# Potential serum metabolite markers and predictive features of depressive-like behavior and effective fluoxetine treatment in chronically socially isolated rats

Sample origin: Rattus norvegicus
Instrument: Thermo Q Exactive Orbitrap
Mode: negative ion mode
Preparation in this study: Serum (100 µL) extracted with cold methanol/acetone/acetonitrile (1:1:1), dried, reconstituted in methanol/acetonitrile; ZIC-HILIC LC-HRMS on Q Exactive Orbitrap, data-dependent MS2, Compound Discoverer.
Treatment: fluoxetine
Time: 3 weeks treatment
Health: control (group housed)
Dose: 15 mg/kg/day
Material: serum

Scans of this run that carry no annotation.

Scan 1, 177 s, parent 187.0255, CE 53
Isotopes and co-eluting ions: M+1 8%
187.0267=36%, 125.0258=57%, 115.0216=100%, 99.0463=43%, 59.9170=13%, 53.9171=14%

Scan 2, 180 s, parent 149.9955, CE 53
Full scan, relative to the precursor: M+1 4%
149.9958=100%, 146.0726=54%, 106.0060=66%, 98.0007=41%, 91.9758=65%

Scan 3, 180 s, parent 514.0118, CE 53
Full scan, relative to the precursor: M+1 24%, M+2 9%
395.1149=64%, 297.3251=55%, 243.8850=54%, 195.8955=54%, 193.0513=100%, 123.0553=52%, 91.9752=85%, 81.9566=49%, 65.9350=42%, 60.0664=40%

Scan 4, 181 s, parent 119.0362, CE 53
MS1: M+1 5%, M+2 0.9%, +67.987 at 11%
76.0129=98%, 73.9968=100%, 72.9932=75%, 53.0125=61%, 50.0147=50%

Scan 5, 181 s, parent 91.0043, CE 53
72.1727=100%, 60.0568=82%, 58.5654=91%

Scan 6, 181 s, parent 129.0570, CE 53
113.8773=90%, 84.9439=100%

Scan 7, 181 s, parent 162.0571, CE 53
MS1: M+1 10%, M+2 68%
162.0577=94%, 160.0415=100%, 132.0466=14%, 111.0706=14%, 58.9806=10%

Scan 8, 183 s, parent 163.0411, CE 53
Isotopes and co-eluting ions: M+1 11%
91.5018=4%, 87.1798=4%, 80.9657=100%, 79.9577=12%, 56.5337=4%

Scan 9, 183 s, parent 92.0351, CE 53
92.0354=100%, 81.5943=14%, 68.7335=15%, 57.3868=11%

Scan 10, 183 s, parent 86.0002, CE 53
86.0002=100%, 78.8157=12%, 72.3106=11%, 72.2489=10%, 67.6546=11%, 65.2560=11%, 63.2774=11%, 58.5539=12%, 51.4543=10%

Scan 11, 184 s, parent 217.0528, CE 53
217.0528=49%, 181.7584=11%, 146.5230=14%, 146.5009=10%, 115.0223=100%, 107.7006=12%, 102.2637=10%, 96.6921=11%, 92.9150=10%, 81.2757=11%, 52.1489=8%, 51.4569=10%

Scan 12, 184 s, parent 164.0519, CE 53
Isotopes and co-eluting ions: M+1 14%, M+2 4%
142.4711=100%, 129.3002=84%, 86.8839=81%, 77.3385=74%, 52.7058=67%

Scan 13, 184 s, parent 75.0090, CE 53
75.0090=100%, 69.5343=13%, 67.4239=15%, 62.7013=13%, 55.7851=12%

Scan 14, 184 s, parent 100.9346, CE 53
100.9349=100%, 92.0928=72%, 58.9603=55%

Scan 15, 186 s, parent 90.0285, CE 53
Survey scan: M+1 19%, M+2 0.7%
90.0286=100%, 72.0172=2%, 68.0049=2%, 61.0049=2%, 57.9358=2%

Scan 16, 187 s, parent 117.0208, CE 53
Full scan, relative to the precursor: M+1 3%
117.0207=11%, 99.9271=29%, 73.0296=100%, 71.0502=9%, 55.0188=8%

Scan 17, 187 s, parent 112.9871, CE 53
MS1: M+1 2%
112.9870=4%, 109.7920=4%, 76.0531=4%, 68.9959=100%, 65.5027=4%

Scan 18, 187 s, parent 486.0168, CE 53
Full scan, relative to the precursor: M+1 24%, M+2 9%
264.9628=28%, 245.0135=53%, 165.0562=31%, 160.0418=100%, 146.8277=22%, 134.0849=26%, 119.0520=59%, 91.9742=34%

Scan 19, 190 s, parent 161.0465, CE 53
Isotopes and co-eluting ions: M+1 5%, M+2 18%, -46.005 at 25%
161.0467=100%, 143.0363=45%, 117.0565=34%, 101.0257=37%, 87.0092=78%, 83.0603=27%, 73.9869=26%, 71.0502=43%, 67.0960=25%, 59.0136=35%

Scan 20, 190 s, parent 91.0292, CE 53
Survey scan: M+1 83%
91.0293=100%, 62.0427=14%, 50.0477=13%

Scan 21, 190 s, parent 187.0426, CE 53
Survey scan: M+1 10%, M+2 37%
187.0424=85%, 184.7103=15%, 173.6604=15%, 125.0258=23%, 115.0221=100%, 94.6879=14%, 87.2950=13%, 75.3198=12%, 63.4308=12%, 52.2495=11%

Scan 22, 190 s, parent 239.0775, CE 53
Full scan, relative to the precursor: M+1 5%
201.7307=97%, 186.6589=100%, 110.7441=90%, 59.2645=82%, 55.0982=85%

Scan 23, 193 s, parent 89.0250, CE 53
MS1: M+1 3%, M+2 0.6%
89.0252=100%, 87.0094=2%, 71.0140=3%

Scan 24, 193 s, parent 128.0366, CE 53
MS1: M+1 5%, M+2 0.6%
128.0367=100%, 123.0778=1%, 84.0461=1%, 82.0303=2%, 82.0254=1%, 68.9468=1%

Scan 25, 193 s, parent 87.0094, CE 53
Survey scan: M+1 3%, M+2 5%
87.0096=100%, 83.8800=11%, 80.4324=10%, 79.2751=9%, 78.6153=9%, 76.6381=11%, 72.2385=9%, 67.8075=9%

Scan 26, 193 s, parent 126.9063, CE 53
126.9064=100%, 115.9389=1%, 82.9466=2%

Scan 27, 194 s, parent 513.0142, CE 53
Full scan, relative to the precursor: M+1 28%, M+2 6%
513.0147=66%, 338.9013=26%, 301.2010=31%, 277.2176=34%, 245.0133=77%, 185.0425=33%, 165.0564=59%, 121.0677=59%, 119.0513=100%, 91.9759=42%, 79.9576=52%

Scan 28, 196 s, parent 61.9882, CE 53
61.9883=100%

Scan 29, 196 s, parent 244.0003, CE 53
244.0007=13%, 230.0493=4%, 164.0446=70%, 163.0413=9%, 162.0577=6%, 120.0550=100%, 119.0516=25%, 118.0390=4%, 94.0389=4%, 92.0600=5%

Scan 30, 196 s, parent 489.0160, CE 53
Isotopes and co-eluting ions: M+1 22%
465.0308=58%, 453.4320=58%, 242.9977=78%, 231.2110=58%, 163.0408=55%, 119.0519=100%, 88.0370=44%, 81.0947=44%

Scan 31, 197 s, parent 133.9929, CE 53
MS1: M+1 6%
133.9930=16%, 91.9743=18%, 80.9656=100%, 79.9577=16%

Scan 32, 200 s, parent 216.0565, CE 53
216.0568=67%, 193.7684=20%, 129.1075=18%, 114.0258=100%, 104.0989=16%, 87.9304=16%

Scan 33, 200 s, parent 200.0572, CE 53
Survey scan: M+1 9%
198.3369=100%, 169.9425=89%, 143.6727=98%, 118.5175=82%, 71.4891=85%

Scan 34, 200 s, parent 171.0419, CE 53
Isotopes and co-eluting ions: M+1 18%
171.0432=33%, 164.9345=27%, 157.2557=25%, 125.7236=25%, 110.2773=25%, 106.4891=28%, 100.0414=100%, 66.6893=22%, 50.1789=25%

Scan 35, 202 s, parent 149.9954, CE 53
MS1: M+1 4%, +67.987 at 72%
117.7063=100%, 102.4455=92%, 101.0552=92%, 96.8446=93%, 89.8403=80%, 84.0071=92%, 71.5686=86%, 68.1057=86%, 59.5354=73%, 58.7819=84%, 54.7471=83%

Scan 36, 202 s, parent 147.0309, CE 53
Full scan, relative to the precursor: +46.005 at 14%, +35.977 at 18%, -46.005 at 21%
147.0313=59%, 135.9564=34%, 96.1202=32%, 91.9741=42%, 87.0095=100%, 85.0303=56%, 82.9405=34%, 71.0202=31%

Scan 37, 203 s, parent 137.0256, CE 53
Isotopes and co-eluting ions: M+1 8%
137.0260=8%, 93.0354=100%, 79.9577=5%, 65.0397=4%

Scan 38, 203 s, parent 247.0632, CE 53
247.0621=5%, 203.0026=2%, 167.0360=90%, 152.0126=100%, 123.0465=15%, 121.0674=3%, 119.0517=3%, 108.0230=100%, 101.0064=3%, 96.9611=18%, 80.0271=7%, 79.9578=9%

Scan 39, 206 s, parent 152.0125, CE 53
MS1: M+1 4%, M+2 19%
152.0131=85%, 108.0231=100%, 98.1452=12%, 87.1489=11%, 54.2825=11%, 53.4138=10%

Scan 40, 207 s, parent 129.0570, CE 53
129.0573=94%, 107.0963=29%, 85.0299=39%, 84.9439=100%, 59.0847=25%
